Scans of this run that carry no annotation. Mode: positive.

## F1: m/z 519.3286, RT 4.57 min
mass/charge|abundance
103.049|7
133.099|9
175.076|6
191.104|7
211.125|7
213.099|7
251.129|7
284.154|8
296.148|6
335.183|11
349.237|7
419.241|11
461.284|7
501.319|11
503.336|14
504.341|10
517.307|26
519.325|100

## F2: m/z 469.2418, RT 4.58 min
mass/charge|abundance
95.051|12
95.086|12
109.066|11
114.990|14
129.070|12
133.101|23
163.115|11
170.997|13
173.108|11
184.071|11
203.033|12
207.101|12
211.077|25
239.104|12
245.200|11
467.227|33
467.275|22
469.244|100

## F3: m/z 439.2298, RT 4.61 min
mass/charge|abundance
111.076|12
135.119|12
139.107|10
155.072|11
168.092|11
187.108|14
197.107|11
211.100|14
217.084|11
221.081|11
235.065|11
239.134|11
267.114|18
285.039|11
320.184|13
436.272|65
437.276|42
439.230|100

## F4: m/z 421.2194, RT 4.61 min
mass/charge|abundance
107.052|20
109.038|13
113.081|13
119.086|12
129.067|13
137.104|15
155.104|13
159.124|12
186.103|13
211.090|22
233.084|13
233.114|58
235.129|15
402.272|18
403.281|19
419.245|67
419.275|100
421.216|24

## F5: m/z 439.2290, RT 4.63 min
mass/charge|abundance
86.875|16
95.090|15
105.070|24
122.077|16
127.111|23
144.095|16
151.113|19
173.107|17
193.084|16
205.129|17
244.145|15
267.124|23
378.912|16
418.251|20
436.272|84
437.246|26
437.279|28
439.229|100

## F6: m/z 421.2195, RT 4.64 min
mass/charge|abundance
67.898|8
77.876|8
114.953|10
122.106|9
145.072|9
149.060|10
151.074|13
163.076|10
194.136|11
209.116|9
217.993|8
221.063|10
236.164|10
284.073|8
305.171|8
361.232|16
418.264|10
419.240|100

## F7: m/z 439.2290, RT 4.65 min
mass/charge|abundance
138.952|12
157.104|19
161.072|12
171.104|14
172.104|11
178.098|11
189.167|11
195.103|12
229.145|34
245.066|14
251.130|18
255.132|12
263.102|12
350.060|14
385.247|14
437.246|12
437.280|18
439.232|100

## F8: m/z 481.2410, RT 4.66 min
mass/charge|abundance
94.076|35
97.103|37
119.088|32
121.069|34
128.061|52
137.058|79
137.096|39
147.070|31
153.090|42
163.145|31
164.081|34
186.100|38
211.083|63
279.045|33
335.212|60
478.281|44
479.278|100
479.314|95

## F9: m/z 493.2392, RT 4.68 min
mass/charge|abundance
101.096|13
107.050|18
124.118|15
135.082|15
171.097|13
179.092|13
193.126|15
211.082|14
217.131|16
249.111|42
277.108|13
305.138|28
419.277|20
420.259|17
433.249|14
490.291|16
491.302|47
493.240|100

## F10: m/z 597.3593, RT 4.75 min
mass/charge|abundance
123.045|16
125.096|11
135.165|9
145.096|13
149.094|13
157.099|12
187.115|12
193.120|10
267.134|10
351.205|9
353.231|29
365.204|12
409.151|10
409.256|27
579.349|12
594.344|11
595.343|28
597.360|100

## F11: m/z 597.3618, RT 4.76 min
mass/charge|abundance
107.084|17
123.079|11
125.095|9
133.098|15
135.081|12
152.119|9
177.123|11
183.087|9
195.135|10
227.132|11
353.232|33
379.207|12
407.244|9
409.253|21
437.240|9
439.224|10
595.343|22
597.358|100

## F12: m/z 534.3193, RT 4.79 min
mass/charge|abundance
58.889|39
95.052|33
143.106|41
163.071|36
184.072|100
227.127|30
251.129|58
277.223|43
279.178|30
291.155|34
295.156|39
301.196|33
374.233|30
393.232|52
417.218|33
418.235|35
419.231|32
475.299|31

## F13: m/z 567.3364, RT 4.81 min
mass/charge|abundance
119.085|7
125.097|11
167.066|8
249.106|8
250.120|7
272.152|7
279.150|7
289.185|6
305.151|7
321.171|10
335.227|7
407.204|6
451.256|7
523.346|23
524.352|9
564.357|21
565.364|26
567.337|100

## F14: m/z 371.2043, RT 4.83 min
mass/charge|abundance
46.052|13
107.048|13
128.061|13
147.128|12
170.081|14
178.117|13
187.111|20
189.132|13
195.130|12
220.124|13
227.055|14
253.176|59
261.103|15
271.071|13
271.191|29
289.147|13
341.879|13
371.204|100

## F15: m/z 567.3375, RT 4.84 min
mass/charge|abundance
125.093|20
149.139|16
168.095|15
189.114|16
211.064|17
251.121|17
272.161|23
277.181|19
310.145|14
331.185|18
351.215|25
391.199|19
523.344|15
564.297|17
564.359|50
564.395|17
565.370|100
567.341|75

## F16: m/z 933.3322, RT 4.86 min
mass/charge|abundance
137.058|9
159.044|19
172.050|9
177.057|22
201.122|10
210.129|9
265.139|9
449.313|8
463.130|8
519.284|8
551.307|8
563.226|9
730.448|9
737.260|8
739.269|14
740.270|8
761.431|8
933.327|100

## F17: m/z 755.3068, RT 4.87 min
mass/charge|abundance
91.056|27
105.067|22
131.084|21
133.101|27
151.076|23
169.106|19
173.102|27
177.050|34
189.083|27
211.098|22
455.217|22
456.204|19
459.265|20
515.223|22
635.269|27
695.280|46
753.468|21
755.314|100

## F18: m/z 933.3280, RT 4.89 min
mass/charge|abundance
145.033|13
177.058|20
198.883|11
201.125|16
316.285|13
359.215|15
401.228|12
413.114|12
416.273|12
424.275|11
535.116|13
563.219|13
567.244|12
619.348|13
689.421|14
716.400|12
739.285|19
933.333|100

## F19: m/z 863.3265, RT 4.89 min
mass/charge|abundance
117.043|8
137.059|17
145.030|39
149.058|18
151.077|9
165.089|8
177.055|100
178.058|14
184.077|13
185.098|10
203.103|12
267.145|7
307.102|9
325.100|8
363.204|7
411.209|8
477.238|9
861.452|7

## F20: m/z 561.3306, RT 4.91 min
mass/charge|abundance
125.098|52
155.103|40
166.094|40
167.106|47
171.100|50
187.141|39
193.118|73
213.124|38
265.142|44
319.186|66
335.215|38
347.182|39
355.218|40
359.226|39
415.258|44
419.250|61
421.251|41
559.323|100

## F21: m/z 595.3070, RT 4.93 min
mass/charge|abundance
105.071|64
119.087|62
123.080|67
149.096|59
155.106|61
191.139|45
209.076|100
241.085|54
259.115|66
265.149|63
267.156|89
275.158|48
294.173|50
377.186|50
409.249|76
417.225|50
592.342|54
593.328|80

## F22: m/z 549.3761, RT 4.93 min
mass/charge|abundance
107.084|7
125.098|10
150.098|6
153.087|7
159.122|6
171.100|17
227.135|7
245.141|12
249.152|7
331.151|7
359.238|7
369.225|7
387.237|8
431.270|8
489.300|8
547.268|9
547.357|52
549.374|100

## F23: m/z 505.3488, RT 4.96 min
mass/charge|abundance
84.941|8
123.079|7
133.100|9
151.057|9
173.093|7
232.138|8
261.111|9
277.172|11
279.165|8
287.165|14
333.201|7
337.192|8
462.278|9
486.305|8
487.330|13
502.283|8
503.329|58
505.346|100

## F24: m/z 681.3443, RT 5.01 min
mass/charge|abundance
123.085|17
135.114|16
159.119|21
173.102|15
173.134|15
184.074|49
193.121|19
202.130|15
211.087|31
227.126|24
363.220|15
421.266|19
437.211|18
493.244|15
678.432|18
679.332|43
679.459|48
681.346|100

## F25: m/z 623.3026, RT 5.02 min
mass/charge|abundance
125.092|13
181.118|12
203.112|20
203.138|11
209.080|11
227.121|13
239.110|14
279.170|12
335.224|13
359.198|11
435.199|27
437.214|25
505.370|13
563.337|11
620.388|14
621.326|12
621.390|19
623.304|100

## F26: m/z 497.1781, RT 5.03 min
mass/charge|abundance
109.063|20
112.994|15
115.056|14
145.100|24
151.074|14
167.032|14
175.125|15
175.154|17
177.123|16
189.137|16
196.178|14
199.119|14
233.080|30
263.163|17
277.067|41
382.098|38
495.297|21
497.173|100

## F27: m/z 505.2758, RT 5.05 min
mass/charge|abundance
125.095|10
165.088|9
236.133|11
249.109|8
293.151|8
317.171|100
318.175|29
335.175|7
403.891|7
421.234|7
444.286|9
463.297|9
485.308|10
486.322|8
487.265|9
487.327|7
503.332|71
505.274|29

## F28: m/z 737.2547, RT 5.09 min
mass/charge|abundance
145.028|9
177.052|16
191.111|8
199.034|9
203.108|8
217.051|7
227.128|8
367.150|10
367.215|8
403.284|7
495.290|7
543.197|18
544.199|11
733.492|7
734.449|8
735.336|9
735.455|8
737.252|100

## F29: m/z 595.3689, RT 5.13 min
mass/charge|abundance
283.201|1
391.256|1
409.267|1
425.306|1
451.289|1
551.377|10
552.377|3
553.381|1
595.369|100

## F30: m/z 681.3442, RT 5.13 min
mass/charge|abundance
93.065|16
125.093|16
127.111|15
131.087|19
155.100|15
184.079|20
211.093|17
227.129|32
245.137|15
261.141|15
267.120|42
367.201|20
437.213|22
493.241|31
494.255|15
595.363|21
679.370|23
681.348|100

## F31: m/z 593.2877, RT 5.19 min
mass/charge|abundance
149.097|35
163.072|41
196.089|34
205.044|37
212.081|37
237.088|40
239.067|59
251.068|37
265.083|55
265.133|55
275.119|35
349.189|33
353.225|36
436.273|37
456.270|40
519.335|33
551.382|90
591.318|100

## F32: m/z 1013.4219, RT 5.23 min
mass/charge|abundance
143.089|17
145.100|18
183.121|17
193.097|18
195.113|17
290.142|15
640.343|15
653.297|19
713.326|17
773.332|24
773.425|16
833.348|19
834.386|16
893.375|18
894.389|14
953.396|32
954.399|41
1013.418|100

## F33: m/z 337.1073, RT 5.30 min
mass/charge|abundance
78.025|11
105.030|23
108.963|10
109.076|11
147.983|10
149.057|22
151.115|11
154.073|12
160.991|14
165.133|10
165.995|12
179.002|16
185.125|11
185.997|13
187.004|10
197.009|10
251.095|12
337.103|100

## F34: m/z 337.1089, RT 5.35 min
mass/charge|abundance
64.006|13
105.035|45
112.110|10
139.037|10
151.980|11
155.055|12
160.994|22
164.987|11
165.125|10
172.995|10
178.093|13
181.006|10
183.002|12
204.984|11
271.706|10
321.199|12
335.213|11
337.104|100

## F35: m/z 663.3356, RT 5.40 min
mass/charge|abundance
107.087|13
163.109|13
211.095|20
249.110|21
263.145|12
279.115|12
337.105|17
349.209|13
351.222|12
359.211|12
361.187|12
437.212|21
438.211|21
475.231|41
476.229|13
547.362|12
661.409|25
663.334|100

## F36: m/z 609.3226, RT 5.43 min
mass/charge|abundance
107.090|30
109.099|33
142.080|24
161.137|23
171.118|26
224.090|26
227.125|41
251.095|28
295.185|29
337.106|23
339.253|34
421.211|33
437.209|35
606.396|22
607.315|25
607.326|61
607.347|39
609.329|100

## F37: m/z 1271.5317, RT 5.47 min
mass/charge|abundance
165.092|10
273.173|9
520.333|10
617.271|9
653.360|9
659.326|10
661.365|9
677.367|21
678.365|9
1031.429|13
1032.453|9
1092.472|11
1151.482|12
1152.501|12
1211.507|16
1212.520|24
1213.496|11
1271.527|100

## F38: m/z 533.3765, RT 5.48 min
mass/charge|abundance
125.096|6
161.134|4
171.082|4
191.100|5
200.099|4
263.165|5
277.178|5
279.193|10
315.162|6
317.172|7
319.188|4
335.190|5
386.247|6
425.751|4
435.292|5
486.257|5
531.361|38
533.380|100

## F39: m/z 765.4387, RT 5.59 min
mass/charge|abundance
149.097|14
189.093|15
209.080|25
211.093|24
227.133|28
351.216|22
403.235|15
415.239|16
437.218|23
459.233|14
476.287|15
519.331|14
577.337|23
578.336|16
762.460|17
763.418|20
763.447|28
765.444|100

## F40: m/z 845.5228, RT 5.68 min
mass/charge|abundance
133.102|14
149.132|11
184.073|13
191.108|10
227.126|14
293.212|13
352.174|16
355.179|11
361.193|12
381.199|11
431.243|13
439.269|11
529.364|10
615.361|11
687.423|12
843.481|30
843.532|16
845.518|100

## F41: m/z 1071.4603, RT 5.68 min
mass/charge|abundance
145.100|21
169.105|23
171.113|28
195.123|26
237.161|29
355.150|25
390.254|30
449.267|23
471.236|22
509.321|28
577.318|23
603.346|22
699.448|37
951.420|30
952.418|37
1011.451|55
1012.435|28
1071.462|100

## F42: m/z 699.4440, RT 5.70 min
mass/charge|abundance
95.109|3
109.066|4
125.097|6
145.112|4
184.078|4
233.076|4
358.178|4
379.164|4
401.238|8
403.273|4
481.266|4
487.295|4
511.354|8
681.402|5
681.441|4
696.432|4
697.440|10
699.442|100

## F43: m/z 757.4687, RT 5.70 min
mass/charge|abundance
109.106|13
205.121|8
211.099|13
274.190|10
283.160|9
308.096|8
318.245|8
346.184|8
397.284|10
399.237|8
445.188|8
446.267|10
447.234|10
459.218|8
469.304|9
754.446|9
755.454|14
757.472|100

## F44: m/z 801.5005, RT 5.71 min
mass/charge|abundance
142.152|14
171.100|19
205.041|15
205.081|15
219.126|15
223.192|14
263.199|17
301.089|15
417.257|14
426.170|14
437.222|16
447.277|16
474.291|17
489.315|15
509.328|15
614.413|17
799.407|15
801.493|100

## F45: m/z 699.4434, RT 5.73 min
mass/charge|abundance
121.101|8
135.114|7
153.122|7
173.131|7
175.146|7
259.130|8
293.218|7
331.183|8
357.199|8
359.221|9
361.191|8
365.137|14
511.332|10
513.344|6
681.428|8
696.407|10
697.400|7
699.442|100

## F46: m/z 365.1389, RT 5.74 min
mass/charge|abundance
92.058|6
95.098|6
105.034|12
131.081|6
147.991|6
155.045|6
163.073|6
164.079|7
167.081|7
201.128|8
206.070|6
232.081|6
241.147|7
253.303|7
263.199|6
359.059|6
363.248|6
365.135|100

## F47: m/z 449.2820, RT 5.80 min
mass/charge|abundance
99.043|55
107.090|61
117.074|84
126.107|51
140.071|54
141.094|53
163.073|49
167.140|51
171.071|100
171.123|54
177.081|63
218.117|55
258.041|51
283.220|54
333.217|68
335.211|73
350.251|52
447.306|74

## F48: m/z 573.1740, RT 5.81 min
mass/charge|abundance
95.086|8
97.106|8
107.082|10
119.084|9
133.104|11
162.096|10
185.136|10
191.177|7
233.078|22
273.181|8
317.178|9
385.235|20
433.261|8
468.314|8
513.339|8
570.381|11
571.386|18
573.176|100

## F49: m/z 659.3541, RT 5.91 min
mass/charge|abundance
97.080|3
111.081|4
151.115|4
159.117|5
163.075|3
259.172|3
261.165|4
317.209|11
318.205|4
365.136|100
365.198|4
366.138|21
367.143|3
451.320|3
657.463|5

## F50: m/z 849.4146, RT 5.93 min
mass/charge|abundance
119.086|19
147.075|22
185.115|21
245.142|19
313.272|30
365.090|20
365.138|100
366.144|26
385.229|18
503.300|28
504.289|19
505.302|22
506.316|26
507.268|79
507.336|19
508.271|21
577.304|21
847.485|30

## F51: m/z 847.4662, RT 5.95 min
mass/charge|abundance
97.028|7
97.100|6
151.106|6
175.111|6
203.052|6
347.090|11
365.134|14
405.134|6
429.173|8
506.322|5
545.336|5
591.228|17
592.235|6
659.358|16
660.369|6
685.407|8
845.515|8
847.465|100

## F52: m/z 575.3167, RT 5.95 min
mass/charge|abundance
189.129|13
191.109|15
193.077|13
307.146|12
311.249|12
331.185|28
365.139|36
366.144|17
391.204|14
513.343|13
555.401|16
572.333|11
572.387|11
572.412|15
573.300|14
573.351|22
573.402|34
575.319|100

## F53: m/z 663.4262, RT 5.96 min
mass/charge|abundance
125.091|8
163.111|7
205.126|12
223.132|17
227.126|26
243.095|10
245.145|12
273.180|10
313.274|12
321.201|7
365.135|100
366.137|40
484.381|9
645.400|7
661.311|18
661.374|9
661.437|21
663.424|33

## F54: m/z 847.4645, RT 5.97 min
mass/charge|abundance
125.093|8
145.099|9
171.100|8
184.077|8
317.214|9
347.150|7
429.174|7
497.305|9
505.316|8
505.345|8
591.227|23
659.362|15
685.408|17
686.408|8
808.000|11
845.488|15
845.529|9
847.468|100

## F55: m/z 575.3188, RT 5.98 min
mass/charge|abundance
95.088|19
184.066|13
213.110|12
261.108|13
331.188|12
365.133|15
366.140|10
376.190|10
387.212|10
393.326|13
415.239|12
427.279|14
559.318|13
572.368|11
572.409|14
573.407|100
573.472|12
575.321|85

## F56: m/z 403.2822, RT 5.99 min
mass/charge|abundance
101.010|7
107.027|9
113.023|8
128.072|9
151.067|8
152.080|9
153.063|7
159.079|8
163.146|9
174.095|8
196.142|8
287.169|7
361.750|8
362.939|9
381.219|8
385.265|12
386.284|8
403.281|100

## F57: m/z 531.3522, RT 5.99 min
mass/charge|abundance
123.115|8
161.064|6
161.092|8
166.099|11
171.100|9
172.108|7
185.141|6
193.120|9
195.104|6
229.139|7
345.244|6
407.297|6
415.281|16
473.330|9
491.695|7
513.311|8
529.359|30
531.354|100

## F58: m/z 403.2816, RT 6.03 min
mass/charge|abundance
111.049|10
113.021|11
120.099|9
137.925|11
140.108|10
142.076|8
159.122|11
199.111|9
207.048|8
207.095|8
214.176|9
221.868|9
257.143|9
265.158|8
268.181|8
301.134|9
401.266|10
403.282|100

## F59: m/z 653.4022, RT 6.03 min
mass/charge|abundance
109.100|11
125.001|14
135.114|13
145.105|9
173.095|9
173.138|9
184.073|61
217.049|12
236.081|11
309.141|11
315.106|9
317.204|13
371.169|10
380.228|10
634.412|9
650.438|9
651.410|100
653.403|54

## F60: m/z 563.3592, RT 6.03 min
mass/charge|abundance
171.101|7
228.127|5
233.150|4
283.147|4
283.222|15
293.247|4
303.187|4
351.234|4
398.229|6
416.242|6
464.280|4
499.333|4
503.290|4
507.316|3
531.372|4
545.336|6
561.342|20
563.358|100

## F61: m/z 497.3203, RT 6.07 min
mass/charge|abundance
105.072|4
125.059|2
135.111|3
173.137|3
189.158|4
221.117|3
255.124|3
261.110|4
303.160|2
383.221|3
401.461|2
421.320|3
441.351|3
453.297|2
495.289|2
495.309|3
495.342|5
497.320|100

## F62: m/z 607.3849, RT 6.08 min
mass/charge|abundance
119.088|4
124.085|4
132.840|2
161.097|3
205.127|3
267.155|5
301.142|4
319.223|3
331.223|4
333.170|3
337.247|3
379.162|3
391.247|3
593.354|3
604.409|4
605.358|11
605.406|8
607.386|100

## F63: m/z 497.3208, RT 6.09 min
mass/charge|abundance
121.107|3
165.125|2
175.148|2
184.073|4
186.880|2
235.102|2
245.138|2
257.148|3
266.159|2
277.139|2
383.211|2
421.323|2
458.337|2
480.324|2
480.358|2
495.048|2
495.332|4
497.319|100

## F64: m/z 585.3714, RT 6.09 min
mass/charge|abundance
109.096|3
133.089|2
245.145|2
261.115|3
261.181|2
301.145|4
317.235|3
331.217|3
387.247|2
471.328|2
515.369|2
529.365|3
569.379|2
582.343|2
582.830|2
583.369|9
583.440|2
585.371|100

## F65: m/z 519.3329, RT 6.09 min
mass/charge|abundance
125.097|6
159.120|4
199.125|2
227.132|7
245.141|6
311.211|4
311.253|7
312.266|3
317.212|3
401.262|3
417.250|3
481.355|11
482.355|4
516.375|8
517.321|7
517.382|33
517.452|3
519.331|100

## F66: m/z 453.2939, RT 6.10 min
mass/charge|abundance
117.072|2
137.093|2
171.112|3
183.109|2
201.088|3
213.100|2
227.058|3
235.136|2
245.128|2
250.207|3
279.265|2
313.185|2
325.207|2
341.119|2
408.259|2
438.967|2
451.297|2
453.292|100

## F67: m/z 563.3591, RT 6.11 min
mass/charge|abundance
191.102|2
207.100|2
211.090|3
245.228|2
267.155|4
299.194|2
307.188|3
317.205|4
319.221|2
328.875|2
345.208|2
351.236|2
373.229|2
375.209|2
387.244|2
445.251|2
561.340|18
563.357|100

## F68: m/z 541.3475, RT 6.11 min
mass/charge|abundance
102.066|2
147.114|2
161.134|2
171.103|2
177.114|2
179.144|2
208.096|2
221.140|1
227.127|2
261.111|3
267.163|1
271.167|2
277.216|2
351.247|2
401.223|1
538.346|2
539.348|4
541.344|100

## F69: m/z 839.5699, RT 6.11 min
mass/charge|abundance
97.027|1
125.099|1
131.089|2
147.080|1
173.113|1
191.109|1
211.111|1
217.119|1
286.994|1
314.207|1
372.226|1
373.169|1
419.235|1
488.284|1
616.210|1
653.377|1
837.546|2
839.569|100

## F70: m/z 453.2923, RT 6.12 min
mass/charge|abundance
73.002|2
90.879|3
109.101|2
147.049|2
157.933|2
171.143|2
211.056|2
235.199|2
251.171|3
263.231|4
271.310|3
317.026|2
367.232|2
437.326|3
450.290|3
450.786|4
451.292|3
453.292|100

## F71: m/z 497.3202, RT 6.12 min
mass/charge|abundance
125.095|3
131.088|2
147.115|3
155.099|3
175.144|4
205.161|3
231.143|2
289.272|2
297.105|2
424.153|2
441.285|2
479.362|2
483.278|3
494.354|2
495.297|4
495.332|4
495.372|3
497.320|100

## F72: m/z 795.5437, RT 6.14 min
mass/charge|abundance
119.087|2
119.099|1
143.083|1
145.100|1
176.074|1
184.074|2
327.201|1
385.186|1
403.196|1
455.229|1
485.287|1
626.127|1
677.418|1
779.456|1
793.441|3
793.453|2
793.479|2
795.543|100

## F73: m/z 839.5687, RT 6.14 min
mass/charge|abundance
133.101|1
175.110|2
184.073|2
245.156|2
292.215|1
347.150|2
355.094|1
373.655|2
479.261|2
483.348|1
533.320|1
547.340|1
551.347|1
721.472|1
835.509|2
837.542|3
837.549|4
839.568|100

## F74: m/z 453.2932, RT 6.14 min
mass/charge|abundance
56.062|2
102.068|2
123.013|3
149.127|2
163.120|2
203.084|2
236.164|2
304.248|2
339.757|3
380.183|2
450.284|3
450.331|3
450.794|3
451.171|2
451.290|4
451.320|3
451.791|3
453.292|100

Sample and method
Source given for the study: Homo sapiens
Mass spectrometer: maXis
Preparation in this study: Swabs of laptop surface extracted and analysed by LC-MS/MS on a Bruker maXis instrument.
Study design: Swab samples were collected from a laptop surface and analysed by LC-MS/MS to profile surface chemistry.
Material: laptop surface swab
Setting: laptop surface
Data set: laptop v3
Keywords: Laptop
